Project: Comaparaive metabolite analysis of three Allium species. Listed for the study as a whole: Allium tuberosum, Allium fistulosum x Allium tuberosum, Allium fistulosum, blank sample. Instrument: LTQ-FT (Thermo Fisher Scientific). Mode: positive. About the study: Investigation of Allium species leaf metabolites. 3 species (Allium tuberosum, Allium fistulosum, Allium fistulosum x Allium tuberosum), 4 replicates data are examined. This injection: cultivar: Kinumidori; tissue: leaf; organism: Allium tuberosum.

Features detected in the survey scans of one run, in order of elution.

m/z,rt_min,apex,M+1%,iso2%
810.383,23.56,3.3e4,-,-
1103.705,23.56,2.2e4,-,-
224.012,23.59,7.7e4,-,-
410.210,23.59,2.1e4,-,-
142.097,23.62,5.0e4,-,-
985.395,23.62,2.9e4,-,-
427.042,23.62,2.3e4,-,-
481.265,23.65,4.4e4,-,-
1131.453,23.68,6.7e4,-,-
459.229,23.68,3.6e4,-,-
810.884,23.68,2.8e4,-,-
1131.416,23.68,1.8e4,-,-
810.434,23.71,3.5e4,-,-
537.328,23.71,1.7e4,-,-
376.033,23.71,1.7e4,-,-
572.179,23.74,2.3e4,-,-
190.071,23.74,2.0e4,-,-
223.064,23.74,1.8e4,-,-
419.264,23.77,5.5e4,-,-
436.291,23.77,4.1e4,-,-
266.233,23.80,3.7e4,-,-
785.381,23.80,2.2e4,-,-
1123.682,23.80,1.9e4,-,-
741.262,23.83,1.1e5,-,-
384.129,23.83,8.2e4,-,-
590.094,23.83,5.9e4,-,-
224.013,23.83,5.6e4,-,-
425.053,23.83,5.5e4,-,-
142.098,23.83,5.0e4,-,-
473.202,23.83,3.3e4,-,-
623.329,23.83,2.6e4,-,-
376.031,23.83,2.3e4,-,-
1101.666,23.83,1.8e4,-,-
466.080,23.86,8.9e4,-,-
353.123,23.86,4.2e4,-,-
811.438,23.86,1.8e4,-,-
190.071,23.86,1.8e4,-,-
378.028,23.86,1.5e4,-,-
519.317,23.89,2.4e4,-,-
999.347,23.89,1.8e4,-,-
999.375,23.93,1.0e5,54,-
539.234,23.93,8.1e4,-,-
443.228,23.93,7.3e4,-,-
469.354,23.93,4.5e4,-,-
459.214,23.93,3.4e4,-,-
427.042,23.93,2.4e4,-,-
539.224,23.93,2.0e4,-,-
391.270,23.93,1.5e4,-,-
376.032,23.99,2.2e4,-,-
224.012,24.02,9.0e4,-,-
579.208,24.02,8.2e4,-,-
998.465,24.02,7.1e4,54,-
195.088,24.02,2.5e4,-,-
315.093,24.05,4.6e4,-,-
465.233,24.05,2.1e4,-,-
394.371,24.08,1.8e4,-,-
457.207,24.08,1.6e4,-,-
985.396,24.11,8.2e4,49,-
419.192,24.11,2.6e4,-,-
985.369,24.11,1.5e4,-,-
810.341,24.14,2.0e4,-,-
810.902,24.18,6.2e4,19,-
872.091,24.18,2.1e4,-,-
461.224,24.18,2.0e4,-,-
812.419,24.18,2.0e4,-,-
198.185,24.18,2.0e4,-,-
818.415,24.18,1.5e4,-,-
823.343,24.21,3.4e4,-,-
224.186,24.21,1.9e4,-,-
519.317,24.21,1.6e4,-,-
607.203,24.24,9.5e4,44,-
938.498,24.24,3.6e4,-,-
515.166,24.24,3.4e4,-,-
605.318,24.24,2.4e4,-,-
241.074,24.27,8.6e4,-,-
680.199,24.27,5.6e4,-,-
921.472,24.27,4.8e4,-,-
485.239,24.27,4.4e4,-,-
651.246,24.27,2.8e4,-,-
1040.535,24.27,2.6e4,113,-
462.250,24.27,2.6e4,-,-
610.275,24.30,4.5e4,-,-
975.392,24.30,2.2e4,-,-
443.228,24.33,5.0e4,-,-
266.233,24.33,3.2e4,-,-
537.150,24.33,2.3e4,-,-
431.081,24.33,1.6e4,-,-
224.012,24.36,1.0e5,-,-
333.104,24.36,2.7e4,-,-
1209.716,24.36,2.3e4,-,-
198.185,24.36,2.0e4,-,-
378.043,24.36,1.7e4,-,-
1101.663,24.36,1.6e4,-,-
236.184,24.38,5.5e4,-,-
142.097,24.38,4.2e4,-,-
419.192,24.38,3.4e4,-,-
376.031,24.38,1.9e4,-,-
463.254,24.41,1.1e5,-,-
445.243,24.41,1.1e5,-,-
599.227,24.41,9.2e4,-,-
